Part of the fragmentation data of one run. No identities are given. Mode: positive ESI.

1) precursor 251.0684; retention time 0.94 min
mz = [251.0674, 232.0883, 190.9861, 188.0751, 175.0279, 164.0317, 136.0625, 110.0614, 100.0102, 86.0326];
rel = [100, 4, 3, 3, 3, 3, 8, 3, 3, 3];

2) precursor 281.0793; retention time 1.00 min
mz = [281.0796, 258.0834, 245.0633, 214.0572, 202.1113, 177.0515, 145.0504, 105.0339, 101.0620, 100.8858];
rel = [100, 6, 7, 5, 5, 7, 8, 11, 7, 6];

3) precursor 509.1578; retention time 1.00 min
mz = [300.0948, 299.0891, 282.0827, 281.0796, 269.0795, 252.0763, 251.0684, 242.0999, 229.0891, 177.0525];
rel = [5, 12, 15, 100, 6, 6, 31, 3, 6, 4];

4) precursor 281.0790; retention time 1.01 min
mz = [281.0804, 259.0872, 231.0851, 203.0529, 193.0458, 175.0650, 145.0495, 129.0203, 101.0618, 101.0232];
rel = [100, 5, 7, 8, 6, 6, 7, 7, 6, 11];

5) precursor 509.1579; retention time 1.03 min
mz = [311.1178, 299.0915, 282.0829, 281.0791, 269.0795, 252.0699, 251.0691, 242.1023, 229.0898, 185.0447];
rel = [5, 13, 12, 100, 5, 4, 42, 4, 5, 3];

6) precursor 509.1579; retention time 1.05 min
mz = [299.0916, 289.0894, 282.0822, 281.0789, 269.0779, 252.0723, 251.0687, 229.0882, 205.0950, 185.0466];
rel = [11, 4, 17, 100, 6, 6, 34, 5, 4, 3];

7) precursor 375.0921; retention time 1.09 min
mz = [375.0913, 373.1140, 289.0549, 169.0505, 163.0387, 147.0445, 145.0496, 127.0398, 116.0703, 85.0268];
rel = [36, 23, 25, 6, 9, 6, 7, 100, 10, 6];

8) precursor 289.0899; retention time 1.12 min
mz = [289.0909, 275.0764, 271.0806, 267.0046, 251.0699, 244.0477, 243.0481, 229.0848, 211.0760, 199.0582];
rel = [100, 3, 2, 3, 7, 4, 18, 17, 3, 4];

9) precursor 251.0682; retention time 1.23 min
mz = [251.0685, 201.0087, 188.9791, 163.0412, 133.1028, 128.0369, 124.0757, 120.0825, 119.0492, 85.0280];
rel = [100, 12, 11, 11, 15, 12, 19, 11, 13, 18];

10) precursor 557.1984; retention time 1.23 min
mz = [555.1321, 289.0914, 206.0994, 205.0979, 189.0735, 188.0709, 159.0909, 146.0602, 144.0811, 118.0649];
rel = [6, 14, 10, 99, 13, 100, 4, 25, 6, 4];

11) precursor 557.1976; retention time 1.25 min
mz = [555.1351, 289.0900, 206.1010, 205.0978, 189.0744, 188.0711, 159.0918, 146.0601, 144.0813, 118.0643];
rel = [5, 9, 11, 97, 15, 100, 4, 26, 6, 4];

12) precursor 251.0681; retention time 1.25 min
mz = [251.0700, 207.1379, 203.0695, 163.0383, 147.0423, 145.0269, 128.0444, 127.0358, 89.1103, 85.0258];
rel = [100, 13, 11, 23, 12, 12, 11, 14, 14, 16];

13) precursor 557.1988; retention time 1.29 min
mz = [327.1589, 289.0912, 206.1012, 205.0981, 189.0741, 188.0707, 159.0910, 146.0601, 144.0808, 118.0645];
rel = [3, 7, 11, 100, 12, 82, 3, 18, 5, 4];

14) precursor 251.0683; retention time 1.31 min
mz = [251.0693, 232.0498, 191.1142, 189.0708, 150.0548, 147.0508, 147.0365, 131.0490, 89.0594, 85.0273];
rel = [100, 14, 11, 15, 11, 13, 13, 16, 14, 11];

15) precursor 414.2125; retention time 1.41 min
mz = [414.2129, 412.1525, 396.2039, 281.0988, 252.1223, 177.0576, 174.0769, 167.0695, 136.0620, 130.0857];
rel = [100, 18, 23, 12, 8, 10, 99, 7, 28, 31];

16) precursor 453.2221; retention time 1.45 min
mz = [453.2243, 451.1781, 280.0824, 241.1440, 229.0864, 206.0445, 160.0740, 155.0724, 154.0517, 136.0389];
rel = [100, 25, 20, 11, 61, 13, 16, 11, 28, 24];

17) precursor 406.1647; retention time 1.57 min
mz = [406.1656, 331.1304, 277.1230, 260.1143, 259.1117, 216.0712, 177.0557, 174.0964, 162.0227, 156.0851];
rel = [40, 9, 8, 13, 100, 8, 12, 12, 16, 13];

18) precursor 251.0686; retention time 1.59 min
mz = [251.0685, 192.0695, 172.0451, 148.0748, 119.0501, 107.0505, 105.0314, 104.0360, 97.0294, 85.0295];
rel = [100, 12, 12, 13, 10, 20, 15, 15, 12, 11];

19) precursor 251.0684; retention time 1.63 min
mz = [251.0675, 234.0804, 206.1152, 180.1328, 156.0952, 151.0389, 134.0446, 133.0676, 129.0670, 81.0345];
rel = [100, 15, 18, 19, 14, 15, 30, 26, 14, 21];

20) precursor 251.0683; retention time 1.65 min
mz = [251.0672, 234.0797, 206.0833, 177.0556, 157.1055, 124.9896, 120.0789, 107.0499, 104.0332, 86.0981];
rel = [100, 14, 40, 29, 11, 14, 23, 20, 10, 19];

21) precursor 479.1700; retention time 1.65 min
mz = [479.1771, 477.1984, 393.1373, 316.0841, 301.0577, 269.0766, 252.0708, 251.0676, 234.1054, 177.0528];
rel = [37, 14, 27, 21, 7, 21, 14, 100, 7, 9];

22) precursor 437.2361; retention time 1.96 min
mz = [437.2359, 435.2206, 314.0729, 193.0512, 189.1481, 188.0383, 171.1372, 170.0245, 160.0759, 153.1265];
rel = [100, 72, 6, 7, 9, 11, 5, 4, 7, 6];

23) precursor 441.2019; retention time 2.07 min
mz = [441.1986, 439.1819, 439.1276, 277.1247, 276.1216, 259.1187, 204.0661, 177.0556, 169.0982, 152.0717];
rel = [100, 48, 37, 47, 36, 40, 37, 37, 33, 45];

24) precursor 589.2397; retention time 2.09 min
mz = [589.2393, 587.2290, 337.0724, 313.0691, 309.0733, 221.1299, 207.0651, 177.0545, 176.0711, 175.0384];
rel = [100, 12, 10, 23, 11, 17, 56, 19, 20, 19];

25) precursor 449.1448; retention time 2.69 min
mz = [413.1206, 303.0907, 263.0599, 245.0443, 219.0284, 195.0278, 181.1209, 167.1068, 165.0184, 85.0299];
rel = [80, 79, 84, 74, 43, 100, 32, 41, 44, 84];

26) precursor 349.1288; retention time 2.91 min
mz = [349.1286, 347.0734, 286.1526, 246.1194, 245.1145, 207.0652, 182.0933, 175.0397, 127.0000, 109.1009];
rel = [100, 5, 3, 6, 57, 6, 3, 3, 10, 4];

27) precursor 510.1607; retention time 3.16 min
mz = [510.1628, 349.1091, 348.1102, 333.0884, 318.0624, 281.0771, 251.0689, 244.0969, 207.0657, 177.0539];
rel = [49, 16, 100, 28, 53, 80, 38, 17, 25, 39];

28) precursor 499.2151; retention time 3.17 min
mz = [499.2160, 497.2000, 456.2231, 455.2271, 453.2151, 413.2169, 259.0968, 251.1644, 177.0573, 81.0692];
rel = [100, 23, 10, 27, 8, 24, 9, 17, 11, 9];

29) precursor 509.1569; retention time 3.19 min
mz = [348.1066, 333.0851, 299.0923, 282.0812, 281.0808, 269.0800, 251.0694, 207.0660, 177.0547, 175.0408];
rel = [26, 14, 16, 14, 100, 13, 42, 52, 51, 16];

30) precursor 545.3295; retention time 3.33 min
mz = [545.3297, 543.3128, 543.2419, 302.0714, 301.0714, 287.0493, 286.0475, 258.0513, 235.1693, 207.0645];
rel = [76, 36, 9, 10, 100, 4, 31, 16, 6, 5];

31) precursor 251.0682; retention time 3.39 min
mz = [251.0670, 234.1209, 204.1433, 201.0596, 195.1008, 177.1284, 165.0932, 165.0407, 153.0704, 105.0330];
rel = [100, 13, 13, 11, 11, 13, 12, 15, 12, 14];

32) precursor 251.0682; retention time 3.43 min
mz = [251.0684, 193.0175, 169.0822, 165.0900, 129.0384, 127.0435, 121.1006, 109.0315, 105.0341, 86.0336];
rel = [100, 15, 15, 14, 13, 17, 14, 14, 33, 15];

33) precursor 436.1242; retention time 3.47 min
mz = [436.1230, 275.0744, 274.0705, 273.1497, 259.0447, 255.1364, 231.0543, 133.0266, 119.0889, 87.0064];
rel = [45, 17, 100, 12, 5, 4, 4, 3, 4, 3];

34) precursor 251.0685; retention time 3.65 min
mz = [251.0680, 233.1130, 207.0957, 195.1058, 189.0891, 188.1027, 131.0841, 130.0802, 105.0705, 83.0843];
rel = [100, 16, 16, 12, 13, 15, 13, 19, 16, 14];

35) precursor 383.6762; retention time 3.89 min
mz = [383.6763, 375.1730, 374.6712, 369.1693, 368.6737, 361.6743, 360.6748, 354.6719, 326.1641, 313.1407];
rel = [100, 4, 12, 2, 4, 2, 4, 1, 2, 4];

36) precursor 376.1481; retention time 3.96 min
mz = [376.1476, 362.1562, 360.0834, 312.1261, 267.0957, 239.0695, 170.0607, 133.1006, 131.0689, 130.0644];
rel = [100, 2, 2, 2, 2, 2, 4, 2, 2, 29];

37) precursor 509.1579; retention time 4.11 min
mz = [507.2199, 299.0882, 282.0821, 281.0796, 275.2809, 269.0776, 251.0685, 165.0952, 151.0374, 91.0547];
rel = [19, 16, 18, 100, 10, 10, 38, 11, 8, 22];

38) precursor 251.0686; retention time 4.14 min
mz = [251.0677, 219.9912, 214.1196, 195.0744, 193.1218, 155.0600, 145.1021, 139.1504, 133.0321, 127.0383];
rel = [100, 13, 8, 12, 11, 15, 15, 13, 15, 16];

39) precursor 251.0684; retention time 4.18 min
mz = [251.0706, 196.1120, 196.0681, 187.1469, 174.1357, 162.0573, 123.0886, 101.0194, 95.0569, 85.0277];
rel = [100, 8, 12, 7, 13, 7, 12, 12, 11, 12];

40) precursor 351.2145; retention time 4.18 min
mz = [351.2149, 349.1392, 336.0550, 331.1110, 314.1360, 280.3037, 256.0576, 251.1004, 234.0719, 75.9318];
rel = [100, 28, 2, 2, 2, 2, 3, 3, 2, 2];

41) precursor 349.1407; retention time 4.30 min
mz = [349.1420, 334.0878, 333.0853, 332.0584, 318.0590, 315.0749, 290.0713, 276.0482, 272.0517, 261.0271];
rel = [100, 13, 88, 8, 28, 8, 8, 28, 9, 9];

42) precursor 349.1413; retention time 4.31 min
mz = [349.1404, 347.0731, 334.0842, 333.0814, 332.0515, 330.1602, 300.0530, 274.0685, 233.1888, 229.0885];
rel = [100, 6, 10, 15, 6, 5, 10, 4, 24, 8];

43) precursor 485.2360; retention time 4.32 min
mz = [485.2357, 400.2060, 399.1999, 381.1937, 260.1008, 259.0966, 229.0854, 229.0490, 217.0519, 181.0517];
rel = [100, 13, 51, 7, 4, 28, 6, 7, 3, 3];

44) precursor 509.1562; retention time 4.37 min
mz = [507.2148, 463.2484, 299.0924, 282.0767, 281.0789, 269.0823, 257.0817, 252.0676, 251.0677, 133.1033];
rel = [12, 7, 11, 15, 100, 7, 7, 13, 41, 7];

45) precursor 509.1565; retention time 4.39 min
mz = [507.2123, 506.2444, 300.0927, 299.0905, 282.0826, 281.0793, 269.0673, 252.0732, 251.0677, 121.1018];
rel = [7, 5, 6, 12, 10, 100, 6, 9, 36, 6];

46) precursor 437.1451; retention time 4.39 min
mz = [437.1478, 397.0887, 352.1083, 351.1077, 291.0915, 277.2185, 189.0562, 175.1549, 115.0528, 109.1017];
rel = [100, 20, 19, 62, 15, 27, 64, 13, 10, 9];

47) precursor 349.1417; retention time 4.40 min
mz = [349.1441, 347.0873, 343.1374, 333.0786, 321.2232, 305.0489, 158.9949, 151.1168, 127.0362, 123.0825];
rel = [100, 6, 6, 7, 5, 5, 5, 5, 5, 5];

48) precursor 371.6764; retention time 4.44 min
mz = [371.6766, 363.1725, 360.0838, 349.6637, 342.0724, 341.1581, 340.6532, 314.0765, 286.0822, 271.0593];
rel = [100, 3, 5, 5, 3, 3, 4, 3, 4, 3];

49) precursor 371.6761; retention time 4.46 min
mz = [371.6747, 360.0841, 349.6640, 342.0758, 329.6591, 328.1533, 327.6503, 314.0774, 286.0848, 253.0529];
rel = [100, 17, 9, 10, 4, 6, 10, 14, 19, 4];

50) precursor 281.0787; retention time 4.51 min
mz = [281.0805, 274.0507, 239.1355, 223.0969, 207.0691, 162.0920, 131.0502, 121.0671, 121.0299, 103.0532];
rel = [73, 12, 11, 12, 12, 22, 77, 100, 13, 13];

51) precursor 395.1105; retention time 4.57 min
mz = [395.1074, 374.1630, 365.0621, 354.1141, 343.1108, 270.1407, 219.1455, 211.7854, 165.0885, 85.0295];
rel = [100, 10, 12, 9, 10, 8, 13, 10, 15, 14];

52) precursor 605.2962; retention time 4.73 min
mz = [448.2427, 447.2389, 423.2560, 419.2011, 349.1447, 337.2380, 280.1524, 279.1487, 228.1864, 213.1660];
rel = [19, 100, 15, 13, 47, 24, 14, 30, 46, 16];

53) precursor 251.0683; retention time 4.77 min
mz = [251.0666, 238.0525, 232.1257, 207.1024, 205.0911, 193.1051, 160.0687, 148.1097, 122.0312, 93.0691];
rel = [100, 7, 7, 10, 13, 7, 12, 7, 8, 8];

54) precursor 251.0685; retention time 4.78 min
mz = [251.0703, 249.0618, 226.9842, 220.0665, 193.0800, 159.1205, 151.0929, 142.0577, 111.0806, 75.0426];
rel = [100, 6, 8, 7, 7, 7, 5, 8, 7, 7];

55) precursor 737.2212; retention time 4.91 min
mz = [397.1178, 396.1145, 395.1111, 380.0840, 367.1000, 366.1053, 365.1002, 365.0635, 335.0563, 281.0774];
rel = [4, 19, 100, 4, 3, 15, 85, 8, 6, 2];

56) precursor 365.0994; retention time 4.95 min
mz = [365.1031, 355.1740, 349.2384, 333.0797, 277.2112, 235.0948, 215.0399, 177.0052, 158.9972, 123.0402];
rel = [100, 7, 16, 8, 11, 8, 7, 7, 12, 15];

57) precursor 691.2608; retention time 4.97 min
mz = [691.2645, 663.2302, 645.2233, 617.2251, 525.1776, 523.2003, 513.1711, 497.1809, 367.0778, 349.2394];
rel = [100, 19, 24, 19, 25, 29, 18, 22, 19, 29];

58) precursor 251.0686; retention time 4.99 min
mz = [251.0699, 221.1140, 204.0182, 195.0641, 190.9779, 181.0177, 175.0772, 136.1145, 113.0590, 111.0390];
rel = [100, 27, 10, 9, 7, 7, 7, 8, 8, 8];

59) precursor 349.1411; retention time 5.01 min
mz = [349.1431, 347.1842, 347.1092, 332.0804, 310.1363, 284.0656, 218.0458, 161.1349, 131.0875, 121.1006];
rel = [100, 12, 10, 6, 4, 8, 4, 6, 5, 4];

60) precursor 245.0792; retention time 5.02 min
mz = [245.0812, 243.1013, 229.0863, 190.0599, 189.0549, 187.0368, 183.0565, 173.0353, 132.0548, 131.0479];
rel = [88, 8, 12, 12, 100, 11, 9, 9, 10, 32];

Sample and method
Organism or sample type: Citrus sinensis
Instrument: maXis 4G
Preparation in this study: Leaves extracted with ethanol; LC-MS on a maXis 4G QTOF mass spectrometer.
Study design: Leaf tissue of sweet orange trees from orchards was profiled by untargeted metabolomics. Trees include huanglongbing (greening) affected trees and survivor trees with modest decline.
Run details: method: maXis 4G LC-MS; material: leaf; extract: ethanol
Title: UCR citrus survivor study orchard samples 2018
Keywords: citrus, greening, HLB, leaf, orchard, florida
